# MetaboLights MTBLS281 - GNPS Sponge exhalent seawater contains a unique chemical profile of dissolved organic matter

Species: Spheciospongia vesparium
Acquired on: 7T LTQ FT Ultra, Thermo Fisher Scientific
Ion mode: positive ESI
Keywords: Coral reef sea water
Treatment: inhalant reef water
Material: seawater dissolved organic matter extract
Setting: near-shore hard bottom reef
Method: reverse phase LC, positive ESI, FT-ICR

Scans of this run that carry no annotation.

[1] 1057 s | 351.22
333.027: 1.000,
305.072: 0.151,
315.145: 0.122,
287.192: 0.074,
334.099: 0.074,
293.191: 0.043,
291.099: 0.041,
307.123: 0.040

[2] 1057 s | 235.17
217.084: 1.000,
179.070: 0.320,
188.994: 0.259,
176.998: 0.119,
174.947: 0.115,
193.132: 0.106,
199.190: 0.084,
207.017: 0.083,
217.997: 0.082,
190.975: 0.076,
160.975: 0.054,
147.023: 0.047,
164.980: 0.044

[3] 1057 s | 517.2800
499.193: 1.000,
471.253: 0.257,
481.130: 0.160,
500.026: 0.117,
389.238: 0.094,
473.278: 0.083,
489.100: 0.068,
453.246: 0.051,
343.098: 0.050,
457.118: 0.047,
455.240: 0.045

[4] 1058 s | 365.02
347.110: 1.000,
125.049: 0.226,
306.882: 0.204,
346.197: 0.191,
329.140: 0.179,
322.961: 0.174,
220.029: 0.153,
319.044: 0.128,
202.085: 0.077,
304.986: 0.075,
236.956: 0.073,
248.103: 0.068,
106.965: 0.064,
318.097: 0.051,
265.055: 0.048,
347.917: 0.043,
328.148: 0.042,
301.175: 0.041

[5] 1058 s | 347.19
329.128: 1.000,
301.125: 0.243,
311.161: 0.200,
283.186: 0.075,
287.184: 0.057,
273.215: 0.050,
267.056: 0.049,
328.240: 0.046,
292.958: 0.044,
330.015: 0.043,
271.250: 0.043,
220.234: 0.040

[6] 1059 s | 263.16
245.146: 1.000,
217.053: 0.184,
203.131: 0.159,
227.018: 0.133,
221.017: 0.102,
207.113: 0.102,
185.053: 0.084,
160.959: 0.083,
189.014: 0.076,
219.190: 0.071,
235.212: 0.060,
199.084: 0.059,
163.096: 0.056,
246.162: 0.056,
147.132: 0.043,
175.089: 0.042

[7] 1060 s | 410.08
364.986: 1.000,
392.029: 0.601,
391.184: 0.510,
393.044: 0.215,
347.078: 0.179,
364.105: 0.138,
366.263: 0.109,
375.007: 0.094,
346.163: 0.089,
373.122: 0.077,
363.209: 0.067

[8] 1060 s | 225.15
179.130: 1.000,
207.025: 0.953,
197.072: 0.108,
165.157: 0.097,
137.040: 0.092,
208.073: 0.080,
147.043: 0.075,
168.976: 0.074,
189.131: 0.074,
183.124: 0.070,
206.059: 0.049,
165.937: 0.045

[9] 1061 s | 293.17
275.122: 1.000,
257.051: 0.149,
219.107: 0.131,
247.076: 0.131,
265.075: 0.080,
220.120: 0.066,
249.048: 0.064,
182.085: 0.054,
187.065: 0.044,
261.145: 0.041

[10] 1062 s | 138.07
96.871: 1.000,
96.049: 0.970,
120.016: 0.538,
120.857: 0.410,
110.051: 0.295,
82.048: 0.147,
123.042: 0.092,
55.030: 0.081,
95.005: 0.050

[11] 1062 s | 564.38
546.169: 1.000,
564.382: 0.966,
547.039: 0.532,
529.200: 0.389,
501.008: 0.155,
521.297: 0.133,
519.170: 0.118,
518.209: 0.111,
500.387: 0.103,
505.096: 0.101,
502.209: 0.084,
473.330: 0.080,
520.078: 0.078,
448.124: 0.070,
528.672: 0.068,
437.018: 0.061,
547.714: 0.055,
429.322: 0.055,
511.163: 0.054,
462.915: 0.051,
504.219: 0.047,
438.180: 0.046

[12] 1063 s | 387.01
369.202: 1.000,
368.233: 0.303,
351.047: 0.181,
341.073: 0.130,
327.166: 0.100,
359.223: 0.084,
342.155: 0.070,
343.190: 0.067,
370.136: 0.065,
323.138: 0.065,
260.193: 0.063,
331.097: 0.062,
258.988: 0.053,
313.180: 0.050,
333.237: 0.045,
237.007: 0.041

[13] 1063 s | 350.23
332.074: 1.000,
333.044: 0.726,
287.121: 0.484,
305.178: 0.261,
315.064: 0.198,
314.155: 0.179,
304.067: 0.156,
318.112: 0.090,
204.081: 0.079,
224.218: 0.075,
307.192: 0.065,
322.012: 0.063,
250.849: 0.055,
264.288: 0.054,
234.032: 0.046,
322.891: 0.046,
331.153: 0.042,
189.163: 0.042,
268.254: 0.041,
290.151: 0.041

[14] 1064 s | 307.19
289.072: 1.000,
261.061: 0.172,
271.038: 0.126,
247.088: 0.082,
279.117: 0.076,
243.165: 0.073,
290.098: 0.070,
263.238: 0.049,
262.188: 0.047,
229.207: 0.042

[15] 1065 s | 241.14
223.033: 1.000,
205.089: 0.648,
120.967: 0.337,
134.976: 0.335,
181.009: 0.319,
163.093: 0.195,
199.142: 0.097,
182.912: 0.075,
194.937: 0.072,
213.147: 0.060,
185.079: 0.047,
169.152: 0.044,
224.029: 0.043,
124.937: 0.043

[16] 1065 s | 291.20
273.080: 1.000,
245.176: 0.217,
197.045: 0.204,
255.149: 0.145,
263.117: 0.132,
231.037: 0.095,
207.091: 0.093,
274.136: 0.071,
247.155: 0.065,
189.131: 0.064,
259.047: 0.051,
249.105: 0.046,
151.009: 0.045,
212.971: 0.042

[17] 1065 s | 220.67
202.078: 1.000,
203.092: 0.853,
193.065: 0.277,
160.989: 0.271,
179.058: 0.250,
178.043: 0.209,
192.007: 0.204,
175.060: 0.168,
177.036: 0.129,
176.042: 0.112,
174.018: 0.109,
204.168: 0.104,
162.013: 0.087,
163.996: 0.082,
163.168: 0.079,
185.102: 0.072,
206.176: 0.071,
165.114: 0.065,
147.044: 0.061,
135.036: 0.059,
119.133: 0.055,
159.054: 0.048

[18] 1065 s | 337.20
319.054: 1.000,
301.169: 0.180,
291.169: 0.141,
320.211: 0.084,
277.121: 0.058,
263.240: 0.054

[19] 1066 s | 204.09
185.981: 1.000,
125.931: 0.586,
167.942: 0.529,
137.926: 0.171,
176.086: 0.094,
186.984: 0.084,
144.044: 0.056,
162.080: 0.055

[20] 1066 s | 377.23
359.146: 1.000,
331.112: 0.215,
341.097: 0.175,
360.028: 0.091,
333.072: 0.073,
345.152: 0.069,
317.059: 0.059,
313.132: 0.055,
347.208: 0.055,
303.245: 0.048,
332.236: 0.041

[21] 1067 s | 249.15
231.077: 1.000,
203.081: 0.282,
221.176: 0.133,
189.117: 0.108,
213.075: 0.084,
193.035: 0.074,
207.045: 0.068,
205.102: 0.063,
217.204: 0.042,
187.138: 0.041,
185.085: 0.041

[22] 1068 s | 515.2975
497.167: 1.000,
479.168: 0.268,
387.241: 0.148,
469.113: 0.135,
498.221: 0.116,
471.282: 0.074,
453.152: 0.072,
335.209: 0.050,
483.231: 0.049,
451.333: 0.048,
427.097: 0.045,
339.300: 0.045

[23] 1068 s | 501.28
483.109: 1.000,
465.162: 0.180,
373.125: 0.158,
455.087: 0.150,
437.118: 0.089,
484.112: 0.084,
457.176: 0.079,
421.208: 0.058,
473.204: 0.057,
466.155: 0.046,
356.238: 0.042,
447.212: 0.042,
411.338: 0.041

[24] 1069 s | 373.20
355.116: 1.000,
337.201: 0.176,
327.169: 0.155,
354.188: 0.106,
329.278: 0.106,
356.171: 0.066,
345.280: 0.052,
309.262: 0.050,
313.251: 0.046,
319.120: 0.045,
328.093: 0.044

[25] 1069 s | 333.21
315.143: 1.000,
297.138: 0.220,
287.173: 0.209,
273.147: 0.081,
269.287: 0.067,
271.298: 0.062,
245.086: 0.058,
259.065: 0.053,
175.010: 0.047,
289.058: 0.045,
291.063: 0.044,
316.239: 0.041,
189.013: 0.041

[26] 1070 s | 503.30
485.162: 1.000,
467.222: 0.299,
457.094: 0.154,
375.175: 0.105,
439.074: 0.098,
486.170: 0.076,
459.238: 0.071,
441.202: 0.069,
449.209: 0.050,
413.274: 0.046,
431.088: 0.041

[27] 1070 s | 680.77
662.272: 1.000,
663.178: 0.936,
618.291: 0.126,
644.239: 0.119,
601.068: 0.110,
508.432: 0.103,
620.128: 0.100,
634.351: 0.096,
605.949: 0.086,
567.330: 0.084,
542.037: 0.078,
644.903: 0.073,
647.700: 0.072,
643.276: 0.070,
586.759: 0.069,
617.791: 0.067,
325.230: 0.067,
495.218: 0.065,
636.365: 0.065,
616.063: 0.065,
527.360: 0.062,
336.973: 0.059

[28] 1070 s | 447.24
429.146: 1.000,
411.111: 0.198,
400.701: 0.151,
293.155: 0.149,
430.009: 0.144,
428.154: 0.109,
401.279: 0.091,
403.102: 0.091,
393.071: 0.074,
351.254: 0.053,
402.383: 0.050,
404.159: 0.048,
383.361: 0.047,
320.994: 0.043,
330.166: 0.041,
359.110: 0.041,
410.137: 0.041,
385.352: 0.041

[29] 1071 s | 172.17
130.031: 1.000,
116.024: 0.383,
59.988: 0.045

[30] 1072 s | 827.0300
808.395: 1.000,
809.100: 0.861,
763.114: 0.545,
790.959: 0.534,
787.577: 0.256,
629.404: 0.251,
699.254: 0.196,
510.053: 0.194,
791.543: 0.193,
398.174: 0.188,
739.430: 0.162,
773.112: 0.162,
752.389: 0.148,
790.091: 0.146,
683.457: 0.146,
451.345: 0.142,
601.322: 0.127,
710.429: 0.125,
560.236: 0.121,
765.124: 0.111,
611.286: 0.106,
753.489: 0.102

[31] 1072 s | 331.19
313.150: 1.000,
295.156: 0.165,
285.124: 0.118,
267.092: 0.073,
269.296: 0.056,
243.109: 0.052,
303.230: 0.045,
271.131: 0.044

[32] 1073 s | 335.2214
317.080: 1.000,
299.109: 0.152,
289.138: 0.135,
275.092: 0.087,
271.197: 0.067,
318.058: 0.051

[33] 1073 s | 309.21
291.093: 1.000,
273.069: 0.192,
263.094: 0.175,
249.096: 0.099,
292.140: 0.074,
245.133: 0.059,
281.202: 0.059,
290.293: 0.055,
277.058: 0.052

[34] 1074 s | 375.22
357.141: 1.000,
329.114: 0.158,
339.164: 0.141,
331.256: 0.088,
357.986: 0.088,
311.271: 0.056,
315.193: 0.051

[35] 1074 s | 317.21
299.061: 1.000,
271.136: 0.240,
281.085: 0.140,
257.126: 0.134,
289.257: 0.087,
253.219: 0.073,
275.137: 0.062,
233.057: 0.056,
299.948: 0.054,
273.063: 0.054

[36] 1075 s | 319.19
301.049: 1.000,
273.089: 0.192,
283.178: 0.179,
259.153: 0.071,
319.191: 0.065,
291.209: 0.051,
241.251: 0.048,
275.305: 0.043,
255.191: 0.042,
257.241: 0.040

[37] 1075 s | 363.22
345.089: 1.000,
317.069: 0.219,
327.244: 0.159,
299.147: 0.080,
346.109: 0.077,
303.231: 0.070,
319.223: 0.066,
344.289: 0.065,
217.101: 0.061,
331.059: 0.045,
321.377: 0.045

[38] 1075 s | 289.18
271.059: 1.000,
256.913: 0.164,
243.133: 0.139,
261.273: 0.073,
229.172: 0.063,
245.064: 0.059,
225.255: 0.055,
253.038: 0.051,
231.093: 0.043,
175.195: 0.042,
215.183: 0.042

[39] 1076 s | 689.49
670.979: 1.000,
672.066: 0.292,
653.431: 0.215,
645.429: 0.182,
654.118: 0.149,
661.236: 0.131,
628.055: 0.113,
504.943: 0.091,
562.317: 0.089,
672.622: 0.078,
657.488: 0.066,
652.281: 0.064,
652.847: 0.056,
583.202: 0.056,
487.108: 0.055,
635.300: 0.054,
659.317: 0.050,
629.233: 0.047,
643.398: 0.045,
345.241: 0.044,
625.149: 0.041

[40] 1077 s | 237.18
218.994: 1.000,
209.056: 0.145,
177.086: 0.127,
195.177: 0.102,
191.028: 0.100,
163.181: 0.065,
201.060: 0.050,
181.095: 0.046,
149.105: 0.043,
219.932: 0.041

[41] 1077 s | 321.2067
303.165: 1.000,
275.071: 0.167,
285.101: 0.158,
261.079: 0.071,
257.244: 0.052,
267.219: 0.046,
289.163: 0.044,
259.180: 0.041

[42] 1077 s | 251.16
232.960: 1.000,
205.064: 0.173,
191.117: 0.108,
215.049: 0.086,
223.174: 0.070,
207.073: 0.066,
187.062: 0.060,
209.019: 0.055,
177.091: 0.047,
163.129: 0.040

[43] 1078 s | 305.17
287.017: 1.000,
259.144: 0.195,
245.017: 0.122,
269.202: 0.118,
261.103: 0.067,
203.058: 0.043

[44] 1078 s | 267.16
249.148: 1.000,
221.003: 0.156,
231.085: 0.148,
207.070: 0.130,
239.170: 0.095,
225.035: 0.078,
223.130: 0.073,
211.067: 0.069,
193.025: 0.048

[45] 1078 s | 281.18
263.091: 1.000,
235.151: 0.164,
245.080: 0.116,
221.119: 0.078,
253.042: 0.072,
263.845: 0.050,
238.951: 0.047

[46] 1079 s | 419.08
404.025: 1.000,
419.080: 0.694,
401.066: 0.473,
405.015: 0.204,
400.161: 0.161,
373.151: 0.103,
383.136: 0.092,
388.990: 0.086,
374.213: 0.064,
355.156: 0.061,
375.268: 0.059,
382.297: 0.049,
403.048: 0.048

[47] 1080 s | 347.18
329.104: 1.000,
311.209: 0.208,
301.118: 0.179,
303.102: 0.078,
287.273: 0.078,
285.191: 0.056,
315.216: 0.046,
283.147: 0.045,
273.226: 0.041

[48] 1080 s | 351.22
333.100: 1.000,
315.046: 0.205,
305.118: 0.108,
287.083: 0.080,
333.953: 0.079,
291.139: 0.041

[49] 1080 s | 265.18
247.162: 1.000,
205.154: 0.340,
219.034: 0.226,
237.143: 0.176,
228.961: 0.115,
221.044: 0.091,
233.121: 0.057,
247.993: 0.046,
191.187: 0.045,
201.222: 0.045,
238.061: 0.043,
223.076: 0.041

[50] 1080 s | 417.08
402.109: 1.000,
399.157: 0.545,
403.066: 0.262,
370.987: 0.184,
398.116: 0.161,
381.160: 0.119,
387.078: 0.107,
353.254: 0.065,
401.055: 0.040

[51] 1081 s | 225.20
99.957: 1.000,
207.060: 0.484,
165.057: 0.096,
196.938: 0.096,
208.077: 0.084,
143.000: 0.074,
188.999: 0.072,
183.036: 0.062,
179.062: 0.055,
210.134: 0.053,
169.034: 0.049,
180.938: 0.040

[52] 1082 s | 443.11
425.113: 1.000,
424.185: 0.324,
315.206: 0.319,
397.222: 0.284,
407.216: 0.151,
399.113: 0.117,
379.174: 0.111,
297.137: 0.096,
420.675: 0.089,
426.066: 0.081,
316.133: 0.072,
381.127: 0.065,
414.903: 0.063,
398.229: 0.053,
411.044: 0.047,
369.120: 0.045,
283.067: 0.045,
365.298: 0.043,
355.184: 0.040

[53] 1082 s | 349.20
331.115: 1.000,
313.085: 0.134,
303.037: 0.107,
321.140: 0.075,
289.191: 0.063,
285.266: 0.044,
332.124: 0.044,
271.176: 0.041

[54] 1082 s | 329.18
311.099: 1.000,
283.188: 0.209,
301.277: 0.136,
293.018: 0.129,
269.090: 0.091,
265.229: 0.081,
312.043: 0.069,
267.216: 0.060,
271.188: 0.058,
251.091: 0.048,
255.092: 0.047,
287.354: 0.046,
273.092: 0.046,
275.065: 0.043

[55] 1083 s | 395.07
267.098: 1.000,
377.173: 0.274,
376.201: 0.139,
169.108: 0.100,
349.147: 0.100,
359.098: 0.070,
175.066: 0.065,
235.061: 0.058,
331.029: 0.057,
151.040: 0.053,
135.015: 0.052,
217.130: 0.052,
198.095: 0.051,
378.219: 0.045,
197.107: 0.041,
203.120: 0.040

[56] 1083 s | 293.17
275.024: 1.000,
219.188: 0.117,
257.085: 0.115,
247.209: 0.109,
220.103: 0.083,
249.145: 0.081,
233.205: 0.066,
229.085: 0.066,
265.271: 0.056,
251.317: 0.046,
261.079: 0.043

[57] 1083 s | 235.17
217.039: 1.000,
175.123: 0.312,
179.081: 0.271,
189.185: 0.122,
193.148: 0.089,
199.005: 0.065,
160.945: 0.060,
207.071: 0.055,
159.165: 0.053,
218.017: 0.050,
147.061: 0.045,
133.036: 0.043,
173.112: 0.040

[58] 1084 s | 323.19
305.030: 1.000,
287.139: 0.259,
277.118: 0.207,
265.282: 0.103,
263.164: 0.098,
295.169: 0.082,
259.105: 0.069,
249.214: 0.055,
291.047: 0.046,
267.033: 0.045,
261.240: 0.045,
217.153: 0.043,
269.313: 0.042,
278.092: 0.042

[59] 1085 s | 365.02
347.012: 1.000,
124.976: 0.267,
346.161: 0.265,
306.935: 0.218,
329.093: 0.198,
319.068: 0.187,
248.123: 0.180,
322.946: 0.179,
220.039: 0.170,
202.104: 0.102,
320.148: 0.075,
237.053: 0.073,
305.108: 0.066,
348.102: 0.065,
321.112: 0.059,
106.902: 0.048,
337.153: 0.046,
328.019: 0.042

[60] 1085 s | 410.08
364.962: 1.000,
392.128: 0.620,
391.152: 0.293,
393.059: 0.211,
374.180: 0.146,
347.027: 0.083,
373.419: 0.060,
349.379: 0.060,
381.210: 0.051,
363.003: 0.044
